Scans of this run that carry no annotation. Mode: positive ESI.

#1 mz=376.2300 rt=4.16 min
[95.1086, 3%] [96.9838, 7%] [99.0025, 31%] [101.0046, 3%] [109.0128, 4%] [111.0601, 6%] [113.0919, 6%] [115.0698, 7%]
[117.0348, 4%] [123.1155, 7%] [139.1076, 5%] [141.0931, 3%] [147.0492, 4%] [155.1703, 3%] [157.0478, 48%] [167.1435, 3%]
[169.0708, 6%] [181.1033, 3%] [246.1541, 3%] [299.1065, 9%] [313.1381, 5%] [316.1996, 5%] [321.1401, 14%] [325.2210, 3%]
[331.3542, 4%] [341.0758, 37%] [347.1596, 3%] [359.0060, 100%]

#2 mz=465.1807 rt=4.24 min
[331.1251, 4%] [377.0794, 3%] [387.2055, 67%] [408.2741, 2%] [409.1369, 74%] [409.7445, 2%] [433.1442, 100%] [433.8651, 3%]
[447.2446, 2%]

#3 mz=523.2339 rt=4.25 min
[209.1733, 6%] [237.1822, 7%] [251.1595, 6%] [265.1298, 7%] [277.2511, 7%] [291.1842, 7%] [293.1721, 8%] [295.1786, 9%]
[307.0695, 10%] [309.0775, 6%] [321.1862, 9%] [323.2071, 8%] [335.2369, 5%] [351.1437, 6%] [365.3135, 5%] [377.2650, 6%]
[393.2041, 14%] [405.2728, 7%] [409.1168, 11%] [423.1979, 12%] [445.2479, 6%] [463.2196, 23%] [465.2008, 100%] [477.3330, 7%]
[504.5943, 15%] [505.3052, 45%] [506.2961, 7%] [514.7423, 6%]

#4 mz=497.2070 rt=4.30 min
[197.0813, 13%] [245.2050, 1%] [301.1369, 3%] [371.3037, 2%] [401.2322, 43%] [409.1655, 2%] [419.2193, 100%] [419.8536, 3%]
[439.1443, 1%] [440.1540, 3%] [441.1778, 6%] [447.1707, 22%] [465.2008, 58%] [479.2076, 28%]

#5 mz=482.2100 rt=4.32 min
[237.1942, 3%] [267.1236, 2%] [281.2469, 2%] [293.1818, 2%] [294.2642, 3%] [295.1615, 3%] [309.2293, 2%] [325.2714, 2%]
[349.1992, 2%] [351.3072, 3%] [352.3235, 2%] [363.1128, 2%] [367.2950, 4%] [381.2426, 2%] [393.3174, 2%] [394.2350, 3%]
[408.2756, 2%] [421.2943, 5%] [422.2296, 6%] [423.3159, 3%] [424.2460, 3%] [437.2296, 2%] [445.4878, 2%] [446.4275, 2%]
[447.4409, 4%] [463.3645, 10%] [464.5007, 28%] [465.2258, 100%]

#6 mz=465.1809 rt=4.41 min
[331.1698, 4%] [377.0979, 2%] [387.1703, 63%] [387.7731, 1%] [409.0940, 68%] [409.7584, 2%] [433.1526, 100%]

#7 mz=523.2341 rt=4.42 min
[147.0857, 2%] [209.0836, 1%] [251.1280, 3%] [281.1111, 3%] [289.2625, 2%] [293.1088, 2%] [297.2665, 3%] [307.2065, 2%]
[309.2357, 3%] [323.1894, 4%] [325.2834, 2%] [351.1671, 1%] [355.3675, 2%] [365.0258, 3%] [391.2125, 2%] [393.1766, 5%]
[408.2900, 1%] [409.3910, 5%] [417.2776, 1%] [423.2821, 2%] [435.3743, 3%] [449.1407, 4%] [463.2708, 7%] [465.1740, 100%]
[466.0100, 3%] [504.4673, 5%] [505.3102, 18%] [506.2817, 4%]

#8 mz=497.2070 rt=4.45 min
[197.0651, 13%] [245.0993, 1%] [301.1690, 3%] [371.1997, 1%] [401.2265, 44%] [409.1591, 2%] [419.2082, 100%] [420.0104, 2%]
[439.1511, 2%] [440.1673, 8%] [441.1384, 7%] [447.1911, 22%] [465.1832, 58%] [479.2225, 27%]

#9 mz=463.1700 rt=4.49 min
[275.0086, 10%] [351.0403, 17%] [407.1026, 100%] [463.1649, 30%]

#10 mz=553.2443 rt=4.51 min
[251.1488, 3%] [294.9452, 3%] [307.2077, 3%] [309.1531, 4%] [321.1758, 3%] [323.2102, 3%] [337.2024, 2%] [339.1393, 3%]
[363.2291, 3%] [365.3044, 6%] [367.2857, 4%] [381.1144, 3%] [423.1356, 8%] [437.1114, 2%] [439.1490, 6%] [453.1881, 3%]
[455.0776, 2%] [465.3019, 15%] [466.2004, 14%] [479.3398, 3%] [493.2433, 9%] [494.1828, 4%] [495.1606, 100%] [516.9144, 3%]
[535.3508, 16%] [536.1754, 3%] [544.0106, 4%] [553.2473, 28%]

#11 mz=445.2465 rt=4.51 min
[123.1556, 7%] [137.1440, 9%] [209.0659, 7%] [255.1440, 10%] [281.2109, 7%] [297.2092, 9%] [315.0343, 11%] [325.3027, 11%]
[333.1177, 18%] [341.3305, 8%] [343.1734, 7%] [345.2512, 9%] [357.1924, 13%] [367.0882, 14%] [373.2262, 8%] [385.2081, 28%]
[387.3127, 9%] [399.1178, 16%] [400.2422, 9%] [401.2066, 12%] [403.2068, 6%] [409.3925, 18%] [410.2621, 16%] [426.7000, 37%]
[427.3471, 81%] [428.2374, 100%] [429.1125, 45%] [436.9255, 48%]

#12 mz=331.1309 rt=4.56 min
[83.0438, 10%] [101.0636, 4%] [123.1608, 1%] [175.0338, 68%] [181.0149, 8%] [203.0705, 1%] [227.0230, 8%] [231.0620, 39%]
[253.0075, 2%] [255.1826, 1%] [267.1553, 1%] [271.2074, 3%] [273.2482, 1%] [275.0461, 100%] [285.1576, 2%] [289.2494, 1%]
[295.2212, 2%] [301.1652, 3%] [313.1634, 14%] [314.1662, 3%]

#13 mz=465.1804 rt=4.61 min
[331.1266, 3%] [369.2137, 1%] [377.0710, 2%] [387.1936, 67%] [409.1167, 52%] [433.1371, 100%] [433.7740, 2%] [447.2914, 2%]

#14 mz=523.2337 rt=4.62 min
[155.1200, 6%] [193.1650, 6%] [277.2332, 6%] [279.2617, 15%] [281.1692, 6%] [293.2857, 7%] [295.2829, 7%] [307.3806, 6%]
[323.1330, 10%] [335.2667, 9%] [337.2235, 6%] [349.1905, 6%] [393.2309, 15%] [409.2266, 12%] [423.2234, 8%] [435.2837, 22%]
[447.2375, 9%] [449.2577, 12%] [458.3860, 6%] [463.1350, 27%] [464.4593, 8%] [465.2456, 100%] [477.4652, 6%] [487.5759, 9%]
[504.5229, 11%] [505.4178, 49%] [506.4170, 6%] [517.5166, 6%]

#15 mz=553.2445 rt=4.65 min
[237.1204, 3%] [251.1263, 3%] [253.1400, 2%] [267.1150, 2%] [281.2016, 2%] [295.1876, 2%] [309.1947, 5%] [321.1991, 2%]
[323.2209, 3%] [325.1804, 2%] [351.0642, 3%] [353.3006, 3%] [365.2835, 3%] [367.2246, 3%] [379.2672, 2%] [381.2092, 2%]
[423.2537, 9%] [439.3079, 3%] [452.9557, 3%] [463.3619, 3%] [465.0966, 5%] [479.2655, 4%] [493.3171, 9%] [494.3989, 4%]
[495.2234, 100%] [534.4015, 3%] [535.2774, 13%] [536.4528, 3%]

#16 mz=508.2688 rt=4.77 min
[112.9722, 8%] [115.0688, 10%] [122.0142, 96%] [123.0527, 17%] [141.1358, 9%] [157.0208, 16%] [301.0147, 8%] [320.2562, 12%]
[335.1807, 9%] [377.2769, 12%] [378.2778, 24%] [408.3123, 9%] [420.3032, 13%] [433.3637, 10%] [445.3977, 8%] [447.3921, 16%]
[448.1888, 24%] [449.1599, 14%] [450.3147, 14%] [453.1634, 16%] [457.1577, 11%] [464.3615, 10%] [471.3044, 9%] [472.5615, 18%]
[473.3637, 26%] [489.3165, 37%] [490.3149, 100%] [491.2211, 66%]

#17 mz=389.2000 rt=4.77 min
[163.1494, 1%] [175.0162, 2%] [176.0193, 1%] [231.0772, 2%] [232.0836, 2%] [233.0832, 2%] [276.0707, 2%] [277.0743, 3%]
[331.1320, 4%] [332.1346, 32%] [333.1369, 100%] [371.2561, 1%] [371.2958, 1%] [389.1979, 40%]

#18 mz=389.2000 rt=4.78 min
[331.2000, 6%] [332.2304, 29%] [333.1797, 100%] [343.3896, 1%] [353.3044, 2%] [371.3259, 10%] [372.2234, 9%]

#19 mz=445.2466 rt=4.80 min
[169.1694, 4%] [195.1699, 8%] [197.1637, 5%] [255.2060, 6%] [256.7525, 4%] [288.0938, 5%] [289.2765, 5%] [313.2456, 13%]
[315.1985, 5%] [327.3452, 6%] [333.2470, 5%] [341.2145, 6%] [345.4067, 4%] [346.9587, 6%] [357.1679, 5%] [369.3034, 8%]
[371.2550, 6%] [385.2481, 13%] [387.1978, 16%] [391.2880, 5%] [399.2536, 5%] [401.2888, 5%] [409.3444, 13%] [410.2878, 15%]
[427.2137, 100%] [428.3703, 70%] [429.2531, 15%] [436.9224, 22%]

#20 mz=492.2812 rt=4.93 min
[99.0497, 9%] [111.0864, 10%] [113.0384, 14%] [115.1500, 10%] [123.1524, 17%] [125.0267, 7%] [137.1463, 8%] [141.0895, 8%]
[157.0096, 14%] [248.2043, 7%] [287.1458, 8%] [345.2715, 7%] [362.2116, 35%] [391.4301, 7%] [399.7711, 30%] [404.2383, 7%]
[425.4443, 6%] [429.4141, 10%] [432.3306, 25%] [439.0968, 10%] [447.3491, 8%] [448.3194, 6%] [456.3920, 11%] [457.2781, 21%]
[473.4414, 21%] [474.4144, 100%] [475.2448, 55%] [483.9976, 9%]

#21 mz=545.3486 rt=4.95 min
[123.0153, 9%] [245.1743, 9%] [255.1788, 12%] [269.1701, 7%] [341.1590, 8%] [345.1567, 7%] [355.3203, 17%] [357.0971, 11%]
[413.2894, 9%] [415.2225, 23%] [447.0996, 10%] [457.3416, 22%] [468.3286, 12%] [469.4283, 11%] [471.2570, 10%] [485.2791, 36%]
[486.3240, 9%] [487.3116, 15%] [488.3715, 8%] [491.3669, 9%] [499.4096, 12%] [501.3392, 9%] [509.4380, 9%] [510.3392, 33%]
[513.3425, 15%] [526.5070, 17%] [527.3193, 100%] [528.3589, 86%]

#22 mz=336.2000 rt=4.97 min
[101.0116, 8%] [112.9951, 6%] [123.1545, 7%] [131.1251, 4%] [137.1359, 4%] [163.1493, 4%] [164.1571, 6%] [180.1590, 5%]
[189.0566, 4%] [195.2373, 4%] [206.2063, 5%] [218.1948, 5%] [221.2004, 4%] [224.1144, 4%] [248.2753, 14%] [258.3131, 4%]
[262.2294, 7%] [276.2548, 13%] [277.1337, 5%] [278.2640, 8%] [280.2959, 4%] [290.1419, 8%] [292.3633, 5%] [300.2161, 20%]
[301.2567, 10%] [308.2475, 6%] [318.2834, 100%] [319.2647, 55%]

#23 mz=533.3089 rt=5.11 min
[210.9980, 7%] [271.1599, 8%] [289.1544, 7%] [329.2416, 7%] [339.2005, 6%] [343.2253, 9%] [360.1861, 7%] [403.2420, 23%]
[419.2097, 8%] [431.3116, 6%] [433.3609, 6%] [435.1522, 11%] [445.3542, 18%] [457.3113, 9%] [459.2431, 10%] [473.2281, 51%]
[474.8188, 6%] [475.4347, 22%] [487.3989, 12%] [488.3976, 39%] [489.4014, 12%] [497.5776, 21%] [498.3377, 22%] [514.7302, 13%]
[515.4675, 100%] [516.3078, 53%] [521.9513, 14%] [524.8834, 94%]

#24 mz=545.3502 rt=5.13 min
[209.1110, 8%] [269.1818, 8%] [313.0585, 6%] [325.2245, 9%] [372.1668, 6%] [385.3319, 7%] [413.3263, 7%] [415.1779, 21%]
[441.3723, 11%] [446.8977, 6%] [455.3289, 8%] [457.2618, 22%] [468.2953, 9%] [469.4031, 11%] [471.2771, 12%] [481.4003, 6%]
[485.1177, 25%] [486.1586, 8%] [487.2778, 23%] [488.1870, 6%] [489.2339, 6%] [492.3249, 8%] [501.3993, 14%] [509.3443, 11%]
[510.3387, 23%] [527.1871, 100%] [528.2585, 55%] [536.1491, 10%]

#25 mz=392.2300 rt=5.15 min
[97.0593, 13%] [99.0672, 21%] [101.1143, 8%] [109.1140, 6%] [111.0660, 8%] [115.0120, 10%] [123.0513, 10%] [125.0774, 7%]
[148.9753, 8%] [157.0347, 25%] [169.1375, 6%] [171.1575, 8%] [262.1117, 12%] [279.2653, 6%] [280.1958, 9%] [304.2041, 6%]
[315.1713, 6%] [329.1801, 13%] [332.2319, 9%] [333.2191, 16%] [334.2888, 7%] [337.0433, 100%] [341.2050, 9%] [356.2714, 8%]
[357.2235, 32%] [373.3138, 19%] [374.2679, 64%] [375.1613, 93%]

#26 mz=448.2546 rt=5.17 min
[97.0446, 12%] [99.0610, 14%] [109.0410, 15%] [111.1002, 12%] [113.1156, 16%] [115.0414, 16%] [123.1106, 15%] [138.9789, 7%]
[141.0958, 10%] [157.1072, 13%] [169.0367, 24%] [187.1701, 11%] [204.1737, 9%] [301.1655, 8%] [318.1883, 31%] [355.6870, 69%]
[356.3052, 10%] [371.2534, 15%] [381.2719, 8%] [388.2780, 9%] [393.1701, 24%] [397.1034, 8%] [403.3236, 10%] [413.2679, 32%]
[429.3896, 10%] [430.3354, 44%] [431.1727, 100%] [439.8921, 8%]

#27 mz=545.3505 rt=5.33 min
[245.0201, 4%] [278.2261, 5%] [283.1297, 2%] [300.2813, 4%] [321.9427, 7%] [339.2549, 3%] [341.2286, 2%] [344.0049, 8%]
[359.2741, 3%] [365.6560, 3%] [366.3450, 4%] [415.3156, 4%] [444.9505, 4%] [457.3493, 4%] [478.4511, 5%] [485.3216, 5%]
[487.2364, 4%] [498.5366, 3%] [501.1535, 3%] [507.3033, 5%] [509.5922, 3%] [510.4592, 3%] [513.3709, 2%] [526.7109, 4%]
[527.4052, 23%] [528.3699, 18%] [536.2134, 100%] [536.9197, 27%]

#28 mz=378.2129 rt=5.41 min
[85.0687, 15%] [97.1130, 40%] [99.0356, 59%] [101.1024, 23%] [111.1094, 30%] [115.1258, 37%] [121.1139, 11%] [123.1526, 21%]
[139.0940, 11%] [141.0988, 31%] [142.0983, 11%] [155.0876, 13%] [157.1891, 38%] [159.0499, 11%] [171.1698, 8%] [195.1710, 9%]
[248.1638, 27%] [289.3279, 14%] [290.3331, 10%] [301.2297, 9%] [315.2513, 9%] [318.1845, 11%] [319.2491, 9%] [343.3060, 20%]
[359.1881, 9%] [360.3001, 100%] [361.2210, 78%] [369.2091, 9%]

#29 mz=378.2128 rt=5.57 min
[85.1120, 13%] [97.0714, 50%] [99.0463, 84%] [101.0580, 36%] [111.1018, 26%] [113.1241, 41%] [115.0696, 46%] [137.1429, 12%]
[139.1275, 11%] [141.0138, 31%] [142.1213, 12%] [155.1492, 14%] [157.1828, 73%] [159.1993, 16%] [171.1526, 14%] [191.2140, 13%]
[248.2190, 34%] [278.2413, 13%] [315.2935, 17%] [318.2299, 21%] [320.1880, 11%] [332.3800, 14%] [334.3401, 17%] [336.3981, 12%]
[343.2942, 33%] [359.3492, 15%] [360.3119, 100%] [361.2533, 95%]

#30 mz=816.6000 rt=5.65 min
[97.1271, 3%] [102.0673, 4%] [102.1295, 3%] [124.0805, 4%] [128.9515, 3%] [133.0862, 29%] [177.1124, 10%] [180.9816, 3%]
[190.1360, 3%] [217.9212, 3%] [272.2592, 100%] [485.5141, 3%] [743.6801, 3%] [757.7865, 3%]

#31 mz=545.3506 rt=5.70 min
[197.1348, 3%] [271.2312, 3%] [272.2827, 68%] [273.2967, 100%] [274.2355, 16%] [285.3293, 4%] [357.1033, 4%] [372.2175, 4%]
[385.2995, 4%] [397.1535, 4%] [415.2651, 8%] [429.2480, 4%] [445.3581, 9%] [447.3234, 4%] [457.3221, 9%] [468.3781, 3%]
[485.0286, 6%] [486.0543, 4%] [487.3067, 9%] [499.0402, 3%] [501.3866, 5%] [509.7179, 8%] [510.3835, 9%] [517.4598, 3%]
[526.4585, 8%] [527.3567, 43%] [528.3312, 22%] [536.4689, 3%]

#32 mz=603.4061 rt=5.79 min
[133.0490, 5%] [175.0697, 3%] [177.0726, 7%] [221.1274, 4%] [233.1649, 2%] [235.2246, 3%] [255.1230, 2%] [265.1418, 5%]
[277.2146, 17%] [279.1696, 4%] [299.1448, 4%] [303.2186, 3%] [309.1304, 5%] [321.2106, 21%] [353.2366, 3%] [365.1498, 2%]
[367.2504, 2%] [403.2364, 3%] [409.2462, 3%] [447.2352, 2%] [471.3190, 2%] [491.2825, 33%] [497.3238, 3%] [515.3139, 12%]
[545.3195, 100%] [559.3401, 12%] [585.3753, 4%] [603.4103, 6%]

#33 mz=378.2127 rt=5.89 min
[97.0684, 44%] [99.0973, 58%] [111.0844, 20%] [113.1414, 38%] [115.1241, 47%] [121.1010, 8%] [123.0364, 22%] [131.1410, 8%]
[141.1545, 11%] [157.1463, 39%] [158.9866, 11%] [169.1376, 11%] [231.1844, 9%] [248.2551, 28%] [262.3080, 13%] [289.2431, 8%]
[290.2730, 9%] [318.1536, 13%] [320.3261, 9%] [321.2987, 9%] [322.2911, 19%] [332.3783, 10%] [342.4219, 13%] [343.2946, 22%]
[359.3842, 13%] [360.2744, 83%] [361.1546, 100%] [369.7704, 8%]

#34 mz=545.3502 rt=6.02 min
[137.1405, 7%] [184.1747, 9%] [225.1450, 7%] [255.0684, 7%] [269.2418, 8%] [295.0483, 6%] [296.9577, 7%] [313.2547, 7%]
[329.0554, 8%] [353.0273, 7%] [371.3654, 7%] [383.2711, 6%] [415.1886, 28%] [431.0859, 6%] [468.3143, 8%] [481.5477, 6%]
[485.2615, 32%] [487.4041, 14%] [499.5092, 7%] [501.2804, 12%] [509.4165, 11%] [510.3154, 25%] [513.5850, 13%] [525.5912, 6%]
[526.3853, 32%] [527.3867, 100%] [528.3609, 59%] [536.8746, 9%]

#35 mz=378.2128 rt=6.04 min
[99.0512, 37%] [101.1081, 24%] [109.0614, 9%] [111.0739, 24%] [113.0981, 27%] [115.1305, 29%] [121.0444, 8%] [123.1139, 30%]
[137.0319, 8%] [139.0573, 10%] [140.9912, 25%] [142.1205, 7%] [155.0196, 8%] [157.0588, 46%] [165.2054, 10%] [171.1472, 10%]
[248.2220, 31%] [301.2194, 8%] [318.2138, 20%] [320.0551, 10%] [321.2661, 10%] [322.0962, 14%] [342.2811, 12%] [343.1808, 18%]
[359.3116, 31%] [360.2794, 100%] [361.2308, 75%] [369.3856, 9%]

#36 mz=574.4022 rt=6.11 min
[123.1177, 2%] [133.1407, 2%] [211.1885, 2%] [273.9297, 2%] [383.2179, 2%] [401.2487, 4%] [445.1791, 3%] [467.0092, 4%]
[472.4051, 6%] [473.4478, 2%] [481.0990, 100%] [481.8827, 25%] [497.3355, 3%] [499.3452, 2%] [507.7124, 2%] [511.2110, 3%]
[513.5016, 2%] [514.5649, 3%] [515.5104, 2%] [516.3958, 4%] [521.2926, 2%] [538.7272, 2%] [539.4613, 17%] [542.5065, 3%]
[555.5731, 4%] [556.4849, 12%] [557.3845, 30%] [565.1413, 9%]

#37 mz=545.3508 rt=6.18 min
[123.1383, 8%] [181.1733, 4%] [196.1670, 5%] [227.2416, 6%] [255.1472, 5%] [283.2864, 7%] [289.2178, 5%] [352.1146, 8%]
[355.3415, 5%] [369.3372, 6%] [370.3686, 5%] [378.3234, 6%] [385.1923, 7%] [387.3925, 6%] [415.2688, 14%] [427.2227, 6%]
[452.9302, 7%] [473.2485, 9%] [480.3531, 6%] [485.3703, 17%] [487.3607, 9%] [501.2993, 12%] [509.3145, 8%] [510.4188, 9%]
[527.3110, 81%] [528.2858, 43%] [536.7732, 5%] [545.3456, 100%]

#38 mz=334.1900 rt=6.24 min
[111.0772, 21%] [113.0448, 29%] [125.1033, 11%] [131.0839, 10%] [141.1670, 7%] [143.1617, 10%] [149.0800, 25%] [155.0500, 14%]
[157.1801, 18%] [159.1887, 10%] [167.1733, 20%] [169.1052, 32%] [171.1956, 33%] [183.0663, 9%] [189.2055, 8%] [201.2298, 7%]
[203.2411, 12%] [204.1744, 7%] [215.1647, 17%] [243.2064, 7%] [257.0615, 8%] [259.2683, 16%] [274.2037, 20%] [299.2698, 19%]
[306.1953, 9%] [315.3633, 8%] [316.3133, 81%] [317.1816, 100%]

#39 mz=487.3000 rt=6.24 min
[104.1073, 10%] [123.0414, 5%] [140.8683, 2%] [188.9152, 2%] [195.1033, 2%] [257.0583, 2%] [285.1837, 2%] [297.7583, 2%]
[319.1100, 8%] [334.7270, 2%] [375.1726, 100%] [381.8261, 2%] [381.9483, 3%] [387.1210, 2%] [393.0883, 2%] [431.2357, 27%]
[469.4247, 2%]

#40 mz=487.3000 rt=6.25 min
[297.1520, 1%] [357.1917, 1%] [375.0974, 9%] [399.2848, 3%] [412.9719, 1%] [427.3770, 3%] [428.3865, 1%] [429.3326, 2%]
[431.1848, 100%] [431.9700, 3%] [443.1867, 1%] [451.2973, 1%] [452.2976, 1%] [457.7649, 1%] [469.2875, 12%] [470.3186, 7%]

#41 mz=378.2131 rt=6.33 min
[85.0856, 7%] [99.0506, 42%] [101.1234, 19%] [109.0822, 11%] [111.0429, 14%] [113.1297, 35%] [115.0613, 43%] [125.1466, 7%]
[131.1188, 10%] [137.1723, 12%] [139.0427, 12%] [141.0927, 24%] [155.0981, 7%] [157.1076, 37%] [171.1233, 14%] [179.1538, 7%]
[195.0890, 14%] [248.2241, 21%] [289.2534, 10%] [290.2466, 10%] [318.2810, 16%] [334.3255, 10%] [342.3179, 16%] [343.1935, 17%]
[350.3543, 8%] [359.4449, 32%] [360.3322, 100%] [361.2433, 64%]

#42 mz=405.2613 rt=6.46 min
[109.1010, 3%] [123.1470, 5%] [149.1417, 3%] [181.1915, 3%] [193.0984, 3%] [195.2175, 5%] [251.2211, 4%] [265.2171, 3%]
[275.3208, 3%] [279.3163, 4%] [291.2554, 6%] [305.2254, 4%] [317.3561, 7%] [329.2602, 3%] [331.2787, 6%] [343.3682, 6%]
[345.2564, 11%] [347.2858, 7%] [359.2394, 8%] [361.2859, 8%] [363.2641, 6%] [369.2592, 13%] [370.2196, 4%] [373.3466, 7%]
[377.2941, 4%] [387.2906, 100%] [388.2942, 34%] [396.8139, 3%]

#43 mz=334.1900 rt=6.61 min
[99.0697, 12%] [101.1150, 30%] [111.1392, 15%] [113.0771, 24%] [123.1669, 20%] [125.1216, 6%] [131.1314, 8%] [141.1871, 9%]
[149.1910, 17%] [155.1022, 12%] [157.1098, 28%] [167.1086, 19%] [169.1555, 21%] [171.1747, 24%] [186.9362, 10%] [191.1493, 6%]
[204.1725, 7%] [215.1174, 19%] [217.1053, 6%] [243.2189, 11%] [257.1475, 6%] [273.2256, 5%] [274.2417, 14%] [292.2683, 7%]
[298.2635, 13%] [299.0276, 10%] [316.1272, 69%] [317.2448, 100%]

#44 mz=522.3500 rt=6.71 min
[125.0545, 1%] [184.0935, 77%] [185.0505, 33%] [186.0863, 21%] [502.5146, 4%] [503.4428, 19%] [504.3923, 100%] [505.4762, 2%]

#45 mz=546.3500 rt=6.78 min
[104.1069, 42%] [105.1102, 11%] [106.1104, 2%] [124.9999, 2%] [167.9790, 2%] [184.0736, 100%] [185.0772, 34%] [186.0780, 21%]
[258.1093, 1%] [485.2043, 3%] [528.3351, 8%] [546.3444, 17%]

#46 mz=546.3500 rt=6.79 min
[184.0501, 33%] [185.0710, 10%] [186.1178, 4%] [485.3196, 2%] [526.5186, 4%] [527.4666, 100%] [528.4020, 88%] [529.3909, 43%]

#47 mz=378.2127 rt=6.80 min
[95.1164, 10%] [97.1276, 27%] [99.0625, 37%] [101.1181, 23%] [111.1450, 19%] [113.0929, 34%] [115.0766, 30%] [123.1475, 26%]
[124.1584, 6%] [127.1526, 6%] [134.9535, 6%] [137.1100, 9%] [139.1280, 7%] [141.1053, 21%] [142.1537, 8%] [153.0832, 6%]
[155.1353, 12%] [157.0566, 28%] [248.1483, 20%] [290.3104, 9%] [318.2569, 17%] [320.3475, 7%] [342.1883, 17%] [343.2724, 13%]
[359.3727, 25%] [360.2824, 100%] [361.2562, 65%] [369.6681, 13%]

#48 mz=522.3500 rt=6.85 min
[184.0985, 27%] [185.0725, 11%] [186.0491, 5%] [502.4220, 5%] [503.3968, 57%] [504.3688, 100%]

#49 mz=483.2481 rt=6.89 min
[104.1070, 22%] [105.1103, 1%] [124.9998, 1%] [146.9821, 24%] [184.0737, 54%] [185.0773, 3%] [258.1103, 1%] [299.2585, 1%]
[337.2744, 12%] [359.2559, 1%] [405.2400, 1%] [439.2230, 3%] [464.3146, 5%] [465.3180, 2%] [483.2492, 100%]

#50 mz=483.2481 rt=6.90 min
[104.0718, 13%] [146.9809, 8%] [184.0868, 33%] [185.1506, 2%] [337.2834, 6%] [359.2570, 8%] [439.2815, 3%] [464.3289, 100%]
[465.3224, 43%] [466.4281, 2%]

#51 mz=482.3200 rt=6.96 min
[104.1074, 11%] [146.9773, 6%] [184.0649, 25%] [337.2985, 4%] [359.2997, 5%] [439.2050, 1%] [463.3719, 2%] [464.3719, 100%]
[465.3805, 10%]

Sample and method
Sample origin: Homo sapiens
MS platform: LTQ Velos ETD
Method: LC-MS/MS lipidomics positive mode
Clinical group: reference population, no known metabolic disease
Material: blood plasma
Study: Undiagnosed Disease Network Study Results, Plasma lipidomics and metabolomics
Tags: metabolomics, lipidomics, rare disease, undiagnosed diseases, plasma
